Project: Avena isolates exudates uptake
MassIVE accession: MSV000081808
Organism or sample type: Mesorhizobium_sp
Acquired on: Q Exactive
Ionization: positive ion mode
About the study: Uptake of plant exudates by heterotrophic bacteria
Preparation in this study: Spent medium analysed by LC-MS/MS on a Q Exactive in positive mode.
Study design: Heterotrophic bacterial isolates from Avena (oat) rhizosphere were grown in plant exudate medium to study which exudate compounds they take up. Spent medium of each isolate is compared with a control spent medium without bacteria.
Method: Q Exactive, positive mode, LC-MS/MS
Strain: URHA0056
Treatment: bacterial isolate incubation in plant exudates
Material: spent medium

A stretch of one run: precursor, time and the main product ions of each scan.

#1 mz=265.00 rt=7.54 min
140.9577 / 2
223.9778 / 42
241.9637 / 4
241.9884 / 100
248.2914 / 2
256.0042 / 37

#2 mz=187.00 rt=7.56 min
83.0864 / 14
88.0225 / 100
104.9931 / 52
105.0488 / 3
130.9389 / 7
142.0693 / 3

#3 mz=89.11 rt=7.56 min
70.0662 / 38
71.0695 / 6
72.0455 / 27
72.0818 / 100
73.0851 / 2

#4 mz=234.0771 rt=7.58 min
59.9387 / 3
112.0742 / 22
144.9937 / 100
179.1073 / 6
234.0774 / 89

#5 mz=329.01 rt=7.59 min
98.9850 / 100
104.9931 / 15
174.9933 / 27
176.9902 / 13
247.0044 / 13
251.0014 / 3
252.9982 / 11

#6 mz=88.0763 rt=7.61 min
68.0505 / 1
70.0662 / 27
71.0693 / 1
72.0455 / 3
72.0818 / 13
88.0766 / 100

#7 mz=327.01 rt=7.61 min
98.9851 / 100
174.9930 / 62
183.9452 / 2
212.8843 / 3
247.1228 / 3
251.0009 / 21
267.3206 / 3
302.1621 / 4

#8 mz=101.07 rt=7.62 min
55.0554 / 32
56.0586 / 2
58.0662 / 3
59.0615 / 100
60.0455 / 4
72.0818 / 3
74.0612 / 4
74.0975 / 18
83.0865 / 81
84.0900 / 12
101.0720 / 7

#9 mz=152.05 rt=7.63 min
58.0663 / 15
59.0740 / 19
77.9288 / 2
152.0480 / 100

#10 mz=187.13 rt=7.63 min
83.0864 / 10
88.0225 / 89
104.9931 / 48
105.0488 / 2
130.9391 / 3
187.1271 / 100

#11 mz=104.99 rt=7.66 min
50.9584 / 10
53.0397 / 100
53.9382 / 10
60.0819 / 66
62.9301 / 20
70.0663 / 20
73.0659 / 20
88.0770 / 42
95.0500 / 61

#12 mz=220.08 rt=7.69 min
52.0115 / 1
62.9827 / 1
151.8443 / 1
158.1323 / 1
205.1588 / 4
220.0781 / 100

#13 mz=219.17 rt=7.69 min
110.8509 / 64
147.9035 / 63
193.7666 / 67
203.1435 / 100
205.1600 / 88

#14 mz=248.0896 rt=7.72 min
66.9550 / 3
75.9648 / 3
104.9931 / 41
107.9674 / 6
216.0255 / 22
248.0904 / 100

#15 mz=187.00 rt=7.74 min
83.0865 / 13
88.0225 / 100
104.9932 / 52
105.0487 / 3
130.9390 / 6
142.0689 / 6

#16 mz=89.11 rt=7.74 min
70.0662 / 40
71.0695 / 5
72.0455 / 24
72.0818 / 100
73.0850 / 3

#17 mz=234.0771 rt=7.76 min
84.9132 / 4
88.0226 / 5
112.0740 / 18
144.9935 / 100
234.0780 / 100

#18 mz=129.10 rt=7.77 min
55.0553 / 5
62.9828 / 12
88.0763 / 8
98.0788 / 9
100.0131 / 5
100.0944 / 28
103.0464 / 4
105.0555 / 4
111.0817 / 100
112.1124 / 5

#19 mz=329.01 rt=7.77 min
98.9850 / 100
104.9928 / 22
174.9931 / 36
176.9903 / 16
214.2524 / 3
247.0050 / 13
251.0012 / 5
252.9971 / 11
266.9141 / 3
320.0215 / 3
329.0091 / 3

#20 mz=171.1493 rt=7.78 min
55.0553 / 1
72.0455 / 26
83.0865 / 5
89.0719 / 57
125.1079 / 3
126.0558 / 3
128.0351 / 3
171.1499 / 100

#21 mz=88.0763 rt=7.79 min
70.0662 / 27
72.0455 / 3
72.0818 / 12
88.0766 / 100

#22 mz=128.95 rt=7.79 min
55.0553 / 12
62.9828 / 44
82.0713 / 6
100.0941 / 25
111.0819 / 100
112.0764 / 13
124.0275 / 6

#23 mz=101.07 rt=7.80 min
55.0554 / 26
56.0587 / 3
58.0662 / 3
59.0615 / 100
60.0455 / 4
74.0610 / 3
74.0975 / 10
83.0865 / 59
84.0899 / 9
101.0715 / 5

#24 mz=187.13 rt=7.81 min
83.0865 / 12
88.0225 / 85
104.9932 / 46
105.0486 / 2
130.9390 / 2
142.0695 / 3
151.0872 / 2
187.1270 / 100

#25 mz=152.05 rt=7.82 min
58.0662 / 14
59.0740 / 21
64.9304 / 2
68.0499 / 2
152.0477 / 100

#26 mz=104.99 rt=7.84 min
53.0397 / 48
58.0663 / 53
60.0818 / 78
62.9302 / 50
70.0662 / 100
73.0660 / 40
79.0548 / 39
88.0767 / 71
94.8746 / 39
95.0501 / 47
95.9210 / 34

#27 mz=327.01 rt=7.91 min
98.9850 / 100
101.9233 / 3
125.0677 / 3
162.1250 / 3
174.9931 / 65
251.0003 / 27

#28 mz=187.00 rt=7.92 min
83.0865 / 15
88.0225 / 100
104.9931 / 49
105.0489 / 6
130.9392 / 3
142.0694 / 3

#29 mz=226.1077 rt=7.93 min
60.0455 / 100
62.9829 / 2
90.0560 / 12
114.9620 / 6
147.0446 / 2
190.0872 / 2
226.1093 / 22

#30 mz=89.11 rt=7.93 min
70.0662 / 40
71.0695 / 5
72.0455 / 22
72.0818 / 100

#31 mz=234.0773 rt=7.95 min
88.0227 / 4
112.0742 / 22
134.9990 / 3
144.9936 / 77
212.8617 / 4
234.0778 / 100

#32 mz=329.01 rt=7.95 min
98.9851 / 100
104.9935 / 13
174.9928 / 27
176.9902 / 18
247.0037 / 6
251.0009 / 6
252.9984 / 12
274.7446 / 3

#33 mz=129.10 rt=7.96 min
50.9305 / 14
55.0553 / 27
62.9828 / 100
70.9099 / 16
72.9170 / 18
86.0071 / 19
88.0766 / 28
100.0938 / 25
111.0818 / 86
112.0765 / 40

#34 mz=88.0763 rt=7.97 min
68.0505 / 1
70.0662 / 27
72.0454 / 4
72.0818 / 11
88.0767 / 100

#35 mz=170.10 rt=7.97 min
70.9898 / 1
72.0454 / 31
83.0866 / 8
89.0719 / 72
114.9618 / 2
125.1079 / 3
135.0508 / 2
164.0239 / 2
170.0971 / 100

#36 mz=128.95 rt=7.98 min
55.0554 / 33
62.9828 / 100
83.0864 / 21
88.0768 / 23
100.0943 / 26
111.0819 / 65

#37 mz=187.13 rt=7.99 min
83.0864 / 14
88.0225 / 90
104.9931 / 46
105.0490 / 3
130.9391 / 6
142.0692 / 2
187.1271 / 100

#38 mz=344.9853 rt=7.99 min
50.0565 / 2
78.8818 / 2
104.9932 / 66
129.0926 / 3
212.8720 / 4
262.9822 / 100
274.2053 / 3
344.9860 / 13

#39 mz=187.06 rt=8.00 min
83.0866 / 14
88.0225 / 100
104.9930 / 45
105.0489 / 6
130.9393 / 4
142.0688 / 3
187.0585 / 67

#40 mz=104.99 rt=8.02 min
53.0398 / 47
55.9002 / 38
58.0662 / 68
60.0818 / 44
62.9301 / 63
67.9089 / 33
68.0315 / 37
70.0661 / 81
88.0766 / 100

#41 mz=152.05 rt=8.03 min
51.0275 / 1
58.0663 / 17
59.0739 / 17
83.0867 / 2
152.0479 / 100

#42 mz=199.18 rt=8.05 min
69.0709 / 8
74.0974 / 100
100.0766 / 33
111.1180 / 12
116.9727 / 13
116.9871 / 2
131.9960 / 16
157.9753 / 32
175.9858 / 95
176.9895 / 3
199.1814 / 89

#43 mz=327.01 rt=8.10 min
56.9904 / 2
98.9850 / 100
102.0233 / 2
133.1137 / 3
174.9928 / 51
251.0014 / 23

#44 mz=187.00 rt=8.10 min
83.0866 / 12
88.0225 / 100
104.9931 / 61
105.0488 / 5
130.9389 / 6
142.0690 / 5

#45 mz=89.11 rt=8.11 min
70.0662 / 34
71.0696 / 4
72.0454 / 20
72.0818 / 100

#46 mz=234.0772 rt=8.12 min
50.9937 / 2
57.0711 / 2
83.0681 / 2
88.0224 / 4
96.9770 / 3
112.0741 / 22
144.9936 / 81
234.0779 / 100

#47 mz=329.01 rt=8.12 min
80.1056 / 2
98.9850 / 100
104.9931 / 16
174.9929 / 27
176.9902 / 10
247.0042 / 18
251.0023 / 4
252.9989 / 12

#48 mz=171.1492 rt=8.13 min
72.0454 / 25
83.0865 / 7
89.0719 / 52
114.9623 / 1
125.1076 / 2
171.1499 / 100

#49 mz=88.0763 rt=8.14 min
70.0661 / 26
71.0695 / 1
72.0454 / 3
72.0818 / 14
88.0766 / 100

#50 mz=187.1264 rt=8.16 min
59.9913 / 2
83.0867 / 15
88.0225 / 94
98.9762 / 2
104.9932 / 54
116.9865 / 2
130.9388 / 3
142.0690 / 2
187.1271 / 100

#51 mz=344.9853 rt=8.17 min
104.9931 / 71
163.1007 / 2
222.7906 / 2
262.9828 / 100
344.9859 / 11

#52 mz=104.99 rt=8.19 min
58.0665 / 19
70.0662 / 99
88.0766 / 100

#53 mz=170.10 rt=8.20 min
72.0454 / 36
83.0866 / 11
89.0719 / 74
92.0506 / 2
100.9122 / 2
125.1078 / 2
170.0971 / 100

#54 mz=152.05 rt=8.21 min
58.0663 / 12
59.0741 / 19
89.0607 / 3
152.0479 / 100

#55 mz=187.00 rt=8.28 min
83.0863 / 13
88.0225 / 100
104.9931 / 55
105.0488 / 3
130.9388 / 7
142.0690 / 8

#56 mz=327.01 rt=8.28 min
89.9589 / 3
90.9405 / 3
98.9850 / 100
128.9522 / 3
174.9927 / 47
251.0016 / 22
251.2868 / 3

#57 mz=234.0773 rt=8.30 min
82.1057 / 2
88.0226 / 2
112.0742 / 26
144.9935 / 87
234.0778 / 100

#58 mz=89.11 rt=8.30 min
70.0662 / 32
71.0695 / 4
72.0454 / 19
72.0818 / 100
73.0850 / 3

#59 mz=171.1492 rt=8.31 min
72.0454 / 26
83.0866 / 5
89.0719 / 50
114.9623 / 1
125.1083 / 2
171.1499 / 100

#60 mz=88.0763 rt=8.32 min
70.0662 / 27
72.0455 / 4
72.0818 / 15
88.0766 / 100
